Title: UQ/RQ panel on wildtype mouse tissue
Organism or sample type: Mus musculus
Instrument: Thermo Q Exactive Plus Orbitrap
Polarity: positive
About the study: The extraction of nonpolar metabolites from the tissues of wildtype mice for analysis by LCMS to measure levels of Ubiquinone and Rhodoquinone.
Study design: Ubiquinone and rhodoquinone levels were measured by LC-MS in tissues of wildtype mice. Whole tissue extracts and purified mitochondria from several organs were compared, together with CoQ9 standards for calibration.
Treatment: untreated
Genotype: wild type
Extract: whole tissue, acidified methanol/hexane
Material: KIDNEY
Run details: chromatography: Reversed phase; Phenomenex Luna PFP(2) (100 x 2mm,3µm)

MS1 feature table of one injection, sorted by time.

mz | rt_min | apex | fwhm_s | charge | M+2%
907.628 | 10.18 | 3.2e4 | 15 | - | -
798.546 | 10.18 | 1.8e4 | 9 | - | -
884.538 | 10.18 | 1.7e4 | 29 | - | -
809.602 | 10.19 | 3.4e4 | 3 | - | -
764.233 | 10.19 | 1.6e4 | 2 | - | -
779.590 | 10.19 | 2.1e4 | 9 | - | -
810.598 | 10.19 | 4.3e4 | 4 | - | -
705.588 | 10.19 | 2.0e4 | 1 | - | -
926.518 | 10.19 | 1.6e4 | 12 | - | -
816.723 | 10.20 | 2.7e4 | 7 | - | -
784.586 | 10.20 | 2.3e4 | 8 | - | -
929.761 | 10.20 | 2.0e4 | 3 | - | -
833.588 | 10.20 | 1.7e4 | 11 | - | -
746.565 | 10.20 | 2.9e4 | 1 | - | -
816.552 | 10.20 | 1.8e4 | 1 | - | -
878.569 | 10.20 | 1.8e4 | 9 | - | -
900.555 | 10.21 | 2.5e4 | 9 | - | -
862.625 | 10.21 | 1.8e4 | 12 | - | -
809.577 | 10.22 | 2.6e4 | 2 | - | -
838.554 | 10.22 | 2.8e4 | 4 | - | -
929.767 | 10.23 | 2.1e4 | 1 | - | -
858.522 | 10.23 | 1.8e4 | 3 | - | -
881.509 | 10.23 | 1.6e4 | 2 | - | -
810.622 | 10.23 | 4.9e4 | 3 | 1 | -
834.503 | 10.24 | 1.7e4 | 5 | - | -
816.574 | 10.24 | 1.6e4 | 2 | 1 | -
784.585 | 10.24 | 2.2e4 | 4 | - | -
858.522 | 10.26 | 2.2e4 | 5 | - | -
840.583 | 10.26 | 1.9e4 | 14 | - | -
784.592 | 10.26 | 1.7e4 | 2 | - | -
650.521 | 10.26 | 4.1e4 | 26 | - | -
814.669 | 10.26 | 3.9e4 | 1 | - | -
801.676 | 10.26 | 2.4e4 | 3 | 1 | -
929.762 | 10.26 | 2.0e4 | 3 | - | -
816.722 | 10.27 | 3.0e4 | 6 | - | -
907.600 | 10.27 | 2.3e4 | 1 | - | -
811.598 | 10.27 | 2.0e4 | 2 | - | -
912.579 | 10.27 | 2.0e4 | 3 | - | -
797.582 | 10.28 | 1.5e4 | 22 | - | -
890.604 | 10.28 | 2.6e4 | 18 | - | -
816.698 | 10.28 | 2.4e4 | 1 | - | -
710.511 | 10.28 | 1.8e4 | 18 | - | -
883.534 | 10.29 | 2.2e4 | 9 | - | -
838.632 | 10.29 | 2.5e4 | 12 | - | -
801.697 | 10.29 | 2.9e4 | 11 | - | -
781.562 | 10.30 | 1.9e4 | 4 | - | -
779.580 | 10.30 | 1.7e4 | 2 | - | -
900.578 | 10.30 | 2.0e4 | 4 | - | -
785.493 | 10.30 | 1.5e4 | 2 | - | -
902.591 | 10.31 | 2.9e4 | 2 | - | -
861.543 | 10.31 | 1.8e4 | 17 | - | -
881.505 | 10.31 | 1.7e4 | 2 | - | -
810.597 | 10.32 | 5.4e4 | 3 | 1 | -
784.499 | 10.32 | 3.7e4 | 40 | - | -
779.594 | 10.32 | 2.1e4 | 3 | - | -
802.683 | 10.32 | 1.9e4 | 3 | - | -
902.573 | 10.33 | 2.9e4 | 7 | - | -
810.621 | 10.33 | 4.9e4 | 3 | - | -
838.555 | 10.33 | 2.5e4 | 2 | - | -
771.576 | 10.33 | 2.5e4 | 1 | - | -
877.561 | 10.33 | 2.1e4 | 20 | - | -
835.521 | 10.34 | 1.6e4 | 5 | - | -
786.503 | 10.34 | 5.2e4 | 10 | - | -
925.514 | 10.34 | 2.8e4 | 38 | - | -
860.533 | 10.35 | 1.7e4 | 3 | - | -
912.580 | 10.35 | 2.1e4 | 3 | 1 | -
811.625 | 10.35 | 2.1e4 | 2 | - | -
779.577 | 10.36 | 1.8e4 | 3 | - | -
756.553 | 10.37 | 2.0e4 | 2 | - | -
814.648 | 10.38 | 3.5e4 | 12 | - | -
838.553 | 10.38 | 2.7e4 | 1 | - | -
771.521 | 10.38 | 2.7e4 | 1 | - | -
848.460 | 10.38 | 1.7e4 | 1 | - | -
811.601 | 10.38 | 2.2e4 | 2 | - | -
900.556 | 10.39 | 2.1e4 | 7 | - | -
810.623 | 10.39 | 4.8e4 | 2 | - | -
858.518 | 10.39 | 1.9e4 | 6 | - | -
860.530 | 10.39 | 1.8e4 | 13 | - | -
785.496 | 10.39 | 1.6e4 | 1 | - | -
862.648 | 10.39 | 1.7e4 | 2 | - | -
811.625 | 10.40 | 2.4e4 | 2 | - | -
781.563 | 10.40 | 2.1e4 | 36 | - | -
810.599 | 10.40 | 4.4e4 | 2 | - | -
838.528 | 10.40 | 3.0e4 | 5 | - | -
824.471 | 10.40 | 2.0e4 | 12 | 1 | -
740.303 | 10.40 | 1.7e4 | 27 | - | -
778.465 | 10.40 | 1.6e4 | 2 | - | -
902.589 | 10.41 | 2.6e4 | 1 | - | -
812.620 | 10.41 | 4.7e4 | 1 | - | -
810.521 | 10.41 | 2.9e4 | 4 | - | -
747.573 | 10.41 | 1.6e4 | 6 | - | -
740.798 | 10.42 | 2.1e4 | 30 | - | -
811.605 | 10.42 | 2.0e4 | 1 | - | -
866.457 | 10.42 | 1.8e4 | 6 | - | -
832.597 | 10.43 | 3.7e4 | 19 | - | -
912.564 | 10.43 | 1.6e4 | 6 | - | -
725.535 | 10.43 | 3.2e4 | 20 | - | -
834.605 | 10.43 | 1.7e4 | 1 | - | -
804.482 | 10.43 | 1.6e4 | 4 | - | -
907.628 | 10.43 | 2.5e4 | 4 | - | -
